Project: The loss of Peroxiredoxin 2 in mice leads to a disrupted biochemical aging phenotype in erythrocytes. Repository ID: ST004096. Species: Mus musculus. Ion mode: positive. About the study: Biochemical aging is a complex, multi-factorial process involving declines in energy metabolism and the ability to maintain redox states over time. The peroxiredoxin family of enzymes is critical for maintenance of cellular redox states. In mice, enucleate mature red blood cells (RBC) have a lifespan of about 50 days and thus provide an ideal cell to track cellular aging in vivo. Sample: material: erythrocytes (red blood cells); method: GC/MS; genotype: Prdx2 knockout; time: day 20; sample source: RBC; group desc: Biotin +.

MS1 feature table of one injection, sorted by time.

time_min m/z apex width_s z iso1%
12.41 117.1 1.1e5 2 - -
12.41 56.2 1.1e5 1 - -
12.41 78.0 1.1e5 1 - -
12.41 79.1 1.0e5 2 - -
12.41 70.2 9.9e4 1 - -
12.41 103.0 9.9e4 1 - -
12.41 300.4 9.8e4 1 - -
12.41 89.0 8.4e4 2 - -
12.41 58.0 8.3e4 1 - -
12.41 83.1 8.0e4 1 - -
12.41 95.1 6.4e4 5 - -
12.41 115.1 5.9e4 3 - -
12.42 72.4 1.5e5 2 - -
12.43 193.2 7.4e4 1 - -
12.43 66.9 6.5e4 3 - -
12.43 209.1 1.1e5 1 - -
12.44 191.1 8.2e4 3 - -
12.45 192.9 7.1e4 2 - -
12.46 283.1 6.1e4 2 - -
12.46 281.2 2.1e5 2 - -
12.46 149.1 6.1e4 2 - -
12.47 221.2 2.7e5 1 - -
12.47 148.1 1.1e5 1 - -
12.47 282.2 1.0e5 1 - -
12.47 429.2 6.8e4 1 - -
12.47 325.1 6.1e4 1 - -
12.47 355.3 1.3e5 2 1 18
12.47 132.8 7.9e4 1 - -
12.47 267.2 7.1e4 1 - -
12.48 191.1 8.2e4 2 - -
12.49 96.1 8.0e4 5 - -
12.50 315.2 6.7e4 3 - -
12.50 72.2 1.5e5 3 - -
12.50 205.8 6.8e4 3 - -
12.50 217.3 1.0e5 1 - -
12.50 205.1 9.5e4 1 - -
12.50 204.3 8.6e4 2 - -
12.50 132.6 6.6e4 1 - -
12.51 119.2 5.9e4 1 - -
12.51 146.5 7.4e4 1 - -
12.51 193.0 7.1e4 2 - -
12.53 133.1 7.5e4 3 - -
12.54 206.0 6.0e4 1 - -
12.54 149.2 6.6e4 1 - -
12.55 146.1 6.6e4 2 - -
12.55 206.7 2.6e5 1 - -
12.56 221.3 7.0e4 1 - -
12.57 96.0 1.1e5 3 - -
12.57 128.9 9.5e4 2 - -
12.57 76.1 6.2e4 1 - -
12.57 97.2 6.0e4 1 - -
12.57 299.1 1.4e5 3 - -
12.57 57.1 1.3e5 1 - -
12.58 132.9 8.1e4 2 - -
12.58 193.1 6.7e4 3 - -
12.58 74.1 1.1e5 3 - -
12.58 208.3 9.2e4 3 - -
12.58 107.2 6.2e4 2 - -
12.59 91.0 2.4e5 1 - -
12.59 67.1 2.1e5 1 - -
12.59 117.0 1.8e5 1 1 17
12.59 80.1 1.8e5 1 - -
12.59 93.1 1.7e5 1 - -
12.59 129.1 1.3e5 2 - -
12.59 77.0 1.3e5 2 - -
12.59 150.3 1.2e5 1 - -
12.59 81.1 1.2e5 1 - -
12.59 55.0 1.2e5 1 - -
12.59 119.2 1.1e5 1 - -
12.59 106.1 9.8e4 2 - -
12.59 131.1 9.7e4 1 - -
12.59 105.1 8.9e4 2 - -
12.59 95.0 8.3e4 2 - -
12.59 92.3 7.6e4 2 - -
12.59 94.1 7.2e4 1 - -
12.59 68.1 7.0e4 1 - -
12.59 145.2 6.8e4 1 - -
12.59 132.3 6.5e4 3 - -
12.59 121.3 5.9e4 1 - -
12.59 78.2 1.1e5 2 - -
12.59 69.1 1.0e5 1 - -
12.59 116.2 1.0e5 1 - -
12.59 133.1 9.3e4 3 - -
12.59 66.0 8.1e4 1 - -
12.59 120.1 6.1e4 1 - -
12.61 191.1 9.2e4 2 - -
12.61 298.9 9.0e4 2 - -
12.61 206.3 8.7e4 2 - -
12.62 257.9 6.3e4 1 - -
12.63 206.5 9.4e4 1 - -
12.63 221.2 6.2e4 1 - -
12.65 56.2 2.5e5 2 - -
12.65 191.2 1.3e5 2 - -
12.65 285.4 1.1e5 1 - -
12.65 241.4 6.9e4 1 - -
12.65 97.1 6.9e4 1 - -
12.65 57.1 1.8e5 1 - -
12.65 55.1 1.1e5 2 - -
12.65 67.1 1.1e5 2 - -
12.65 69.1 8.2e4 3 - -
